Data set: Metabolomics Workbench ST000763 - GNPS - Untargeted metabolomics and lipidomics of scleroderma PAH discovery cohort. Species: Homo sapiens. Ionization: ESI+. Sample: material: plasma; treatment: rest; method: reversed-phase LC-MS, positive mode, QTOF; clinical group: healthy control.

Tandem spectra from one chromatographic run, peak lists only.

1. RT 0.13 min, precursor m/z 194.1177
58.066	10
77.035	8
79.054	4
107.045	37
110.070	3
135.037	100
135.084	6
152.113	7

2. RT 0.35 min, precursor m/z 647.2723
188.072	8
205.097	11
233.093	7
269.092	5
270.113	9
273.120	8
289.116	16
298.109	11
299.105	14
301.119	6
313.116	8
315.097	23
315.133	98
331.129	15
333.107	21
341.112	22
347.160	16
424.152	11
425.134	20
439.150	7
442.162	14
443.144	37
446.209	5
457.158	12
468.181	8
511.198	14
529.210	53
530.198	7
547.220	11
569.199	11
587.216	40
611.138	6
611.220	8
615.244	83
629.224	100
630.213	20

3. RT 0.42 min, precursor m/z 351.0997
80.053	1
104.993	9
112.893	1
120.970	1
136.940	6
152.070	5
178.089	3
186.994	20
192.094	2
202.968	2
206.073	1
217.125	2
238.115	1
253.083	4
253.123	3
268.156	11
268.836	2
268.998	34
269.064	3
269.088	2
269.109	4
269.134	14
291.038	1
291.077	3
291.112	1
294.168	6
308.184	2
334.126	3
351.101	100

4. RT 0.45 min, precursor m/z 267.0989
53.043	1
81.070	2
91.053	2
93.077	4
98.981	1
98.987	1
107.084	2
114.894	1
115.066	5
119.048	3
119.087	6
121.063	5
123.079	3
125.066	1
134.070	2
135.077	3
147.071	1
151.113	1
166.101	2
176.873	2
193.082	2
207.093	2
207.107	1
209.106	6
219.174	1
221.185	3
249.135	2
249.184	16
250.116	6
267.103	100

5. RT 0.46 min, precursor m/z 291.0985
59.069	1
94.930	1
101.060	2
137.099	1
138.095	2
149.093	1
163.108	1
184.923	3
191.102	1
202.166	3
207.127	3
209.056	1
224.137	2
230.999	2
256.167	3
274.200	3
291.101	100

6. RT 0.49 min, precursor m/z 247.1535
55.020	33
59.050	15
59.057	6
67.059	5
73.032	16
79.057	9
81.073	14
95.083	5
97.067	12
107.088	6
109.102	5
110.070	6
110.107	4
113.060	100
117.094	5
118.068	8
123.079	6
131.071	28
131.091	5
133.065	54
134.107	11
145.085	5
145.104	5
151.075	7
164.993	7
180.116	12
187.116	5
187.150	8
188.118	14
189.118	6
198.122	20
205.151	15
212.174	6
229.143	9
230.103	6
230.144	18

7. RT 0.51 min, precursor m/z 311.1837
55.057	3
59.071	2
74.099	4
79.060	2
83.050	4
97.067	2
107.084	3
111.041	5
114.100	4
119.091	3
125.030	3
126.067	2
135.083	11
163.111	10
165.102	4
177.075	10
181.064	3
191.148	3
194.156	3
209.119	48
228.169	10
237.113	36
237.149	6
255.119	6
257.187	6
275.199	8
293.173	3
293.187	3
293.204	13
293.221	20
294.108	3
294.138	7
294.166	3
294.200	7
294.221	5
311.184	100

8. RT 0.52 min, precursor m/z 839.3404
425.136	35
453.167	100
839.340	12

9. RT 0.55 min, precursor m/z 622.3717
119.080	3
203.135	4
207.151	12
208.095	5
208.101	7
208.124	14
208.137	13
208.155	5
208.179	13
219.174	100
236.126	3
337.109	26
387.183	35
404.206	6
415.209	16
426.148	3
437.189	24
437.202	26
438.189	7
453.171	7
475.141	7

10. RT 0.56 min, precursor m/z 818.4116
119.085	11
135.080	3
281.138	6
387.179	27
404.205	14
415.211	100
432.237	47
818.407	24

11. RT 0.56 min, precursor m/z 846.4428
119.086	14
135.080	6
281.138	13
295.118	4
397.200	4
415.210	100
432.236	47
846.439	18

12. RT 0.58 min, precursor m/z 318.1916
55.022	16
113.061	100
301.165	31
318.193	34

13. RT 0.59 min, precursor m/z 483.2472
69.047	26
101.109	1
117.071	1
119.087	12
135.074	1
135.083	1
198.127	3
243.051	1
271.207	2
289.161	1
319.226	2
332.132	6
401.325	2
401.355	2
402.338	1
411.304	2
415.215	23
422.234	1
422.990	2
423.217	4
423.229	6
425.149	4
427.308	2
430.298	3
431.199	1
447.318	8
447.365	2
448.350	6
483.247	100

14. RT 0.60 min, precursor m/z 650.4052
119.086	5
203.141	2
219.173	54
236.137	2
236.181	4
281.135	2
415.209	27
432.237	9
437.195	5
438.201	3
453.165	2
454.169	3
650.402	100

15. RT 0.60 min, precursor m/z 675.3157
415.212	7
416.215	5
433.241	6
437.193	100
438.194	8
453.164	12
634.185	3

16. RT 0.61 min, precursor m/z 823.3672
409.161	24
437.193	100
823.364	31

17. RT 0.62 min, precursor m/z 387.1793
77.040	2
93.071	2
102.129	2
105.071	52
119.050	2
121.065	9
133.067	2
175.016	13
227.046	2
231.075	2
267.124	4
275.070	5
327.076	2
331.131	35
387.184	100

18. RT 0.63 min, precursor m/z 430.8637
107.083	5
111.053	4
119.084	17
120.085	9
129.052	8
133.064	100
147.064	4
151.076	19
177.129	8
255.174	4
279.119	20
279.141	6
279.222	7
280.115	7
297.134	99
297.230	6
367.302	9
395.295	33
396.193	11
413.190	24
413.313	31
414.199	18
415.213	35

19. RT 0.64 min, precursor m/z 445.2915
59.063	4
121.101	1
145.100	1
147.119	1
157.100	9
159.115	2
175.114	1
197.132	3
238.170	1
253.196	18
271.208	29
325.173	1
385.235	1
399.291	4
409.256	1
409.281	2
427.275	2
427.299	2
445.297	100

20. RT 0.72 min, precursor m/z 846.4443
119.086	12
135.081	5
281.138	11
295.118	3
397.201	3
415.210	100
432.237	35
846.438	13

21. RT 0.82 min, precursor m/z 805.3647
391.169	11
437.193	100
805.367	31

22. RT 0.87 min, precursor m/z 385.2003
105.070	6
133.066	100
251.129	64
325.165	6
339.192	4
385.206	22

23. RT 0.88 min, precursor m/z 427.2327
59.064	20
119.085	6
159.078	1
178.116	1
263.164	1
284.179	3
340.183	1
340.195	2
363.329	2
369.188	2
373.315	2
391.314	8
391.337	2
392.289	1
409.320	2
410.201	2
410.314	7
410.336	2
427.234	100

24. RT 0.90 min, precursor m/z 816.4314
119.086	10
133.065	11
135.078	3
251.128	54
281.141	6
385.201	37
397.204	4
402.213	5
402.230	13
415.213	100
432.238	32
439.252	7
457.258	5
474.283	6
616.174	14
631.178	5
816.426	34

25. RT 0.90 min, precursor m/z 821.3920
407.183	95
437.194	100
453.169	8
821.381	44

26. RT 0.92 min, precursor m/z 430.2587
88.114	42
119.085	3
133.065	78
251.127	71
279.123	10
385.200	13
413.197	16
430.259	100

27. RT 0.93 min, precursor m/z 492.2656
59.063	3
88.114	30
104.112	1
184.075	7
251.044	3
258.112	2
307.112	6
363.171	17
407.191	2
411.097	1
419.229	3
419.243	3
433.203	2
457.325	2
457.361	3
474.293	2
474.360	4
475.188	2
475.229	2
475.251	1
475.280	4
475.301	14
492.263	100

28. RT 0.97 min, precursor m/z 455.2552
59.062	31
119.088	1
143.117	1
143.157	2
263.128	1
335.154	2
335.198	1
395.133	2
395.149	1
397.199	2
397.231	1
419.353	2
438.239	5
438.376	1
453.716	3
455.258	100

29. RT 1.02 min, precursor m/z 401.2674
59.064	8
88.113	100
89.117	31
133.065	7
134.071	6
233.117	7
234.124	6
335.128	6
338.182	4
341.091	6

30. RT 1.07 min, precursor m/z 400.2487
88.114	100
133.065	9
233.116	11
337.178	3
400.250	49

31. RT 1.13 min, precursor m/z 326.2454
59.063	44
84.084	7
88.112	40
98.985	88
123.047	6
127.088	9
129.075	6
133.062	36
155.046	17
169.127	7
175.106	8
179.105	23
181.142	11
183.060	6
193.122	10
199.139	14
209.117	16
211.106	40
221.117	9
235.170	11
241.144	6
242.183	13
259.176	13
266.149	11
267.174	100
268.181	14
277.177	27
281.131	7
281.164	14
291.229	19
309.145	10
309.162	10
309.206	86
309.240	12
309.273	7
326.243	100

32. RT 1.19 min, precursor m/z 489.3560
59.065	2
74.099	3
119.087	8
120.086	4
129.051	1
133.064	9
134.067	5
134.079	1
135.078	4
160.122	1
231.102	5
232.088	1
232.103	8
233.124	1
234.119	1
249.113	9
250.118	7
275.171	1
277.210	1
291.155	1
292.160	2
309.168	2
310.176	3
415.218	8
416.215	23
426.248	3
471.291	2
471.328	4
471.365	2
472.270	19
472.331	3
472.350	1
489.350	100

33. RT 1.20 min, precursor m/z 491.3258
59.060	1
86.094	1
104.104	1
104.110	2
125.001	1
166.065	3
184.073	10
195.123	1
264.277	1
284.996	1
333.062	2
387.269	1
408.225	1
417.091	2
433.093	1
446.209	1
447.321	1
455.348	1
473.354	6
491.320	100

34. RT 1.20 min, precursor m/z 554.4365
100.114	6
104.112	3
146.984	5
161.134	5
221.155	5
223.167	4
279.229	5
293.248	3
341.262	8
345.283	11
355.248	4
355.267	4
371.246	5
389.342	6
391.288	11
413.267	70
455.368	5
465.375	10
481.138	4
483.224	6
483.250	11
483.365	5
483.387	11
495.145	4
495.327	4
496.325	34
501.388	27
501.405	14
507.255	24
519.403	100
537.232	15
537.316	4
537.353	6
537.409	70
542.318	67
554.439	71

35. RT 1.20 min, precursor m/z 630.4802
89.060	2
133.088	3
177.113	2
184.071	7
287.257	1
311.028	4
415.259	1
459.275	14
459.296	4
496.163	1
570.183	3
572.333	27
600.289	1
611.890	1
613.459	4
613.483	3
630.479	100

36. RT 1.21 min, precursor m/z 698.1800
521.138	12
594.169	21
638.157	100
656.166	4
698.180	52

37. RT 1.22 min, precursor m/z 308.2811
88.112	3
89.061	10
128.071	4
129.062	6
133.088	7
137.048	4
137.065	4
146.917	4
147.077	6
151.095	32
159.122	4
182.031	3
183.114	4
220.178	12
223.080	5
225.120	9
225.168	17
229.215	8
248.177	5
249.095	4
266.113	5
266.185	5
291.249	100
308.281	19

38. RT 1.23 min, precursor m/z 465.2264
161.040	2
280.142	2
336.044	5
382.218	2
383.335	1
391.109	1
392.094	1
392.119	4
405.169	42
429.343	3
447.348	2
448.174	11
448.355	2
465.226	100

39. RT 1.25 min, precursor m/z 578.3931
184.073	15
502.329	7
520.340	100
578.394	12

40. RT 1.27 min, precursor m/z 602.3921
184.073	10
526.331	6
544.340	100
602.390	13
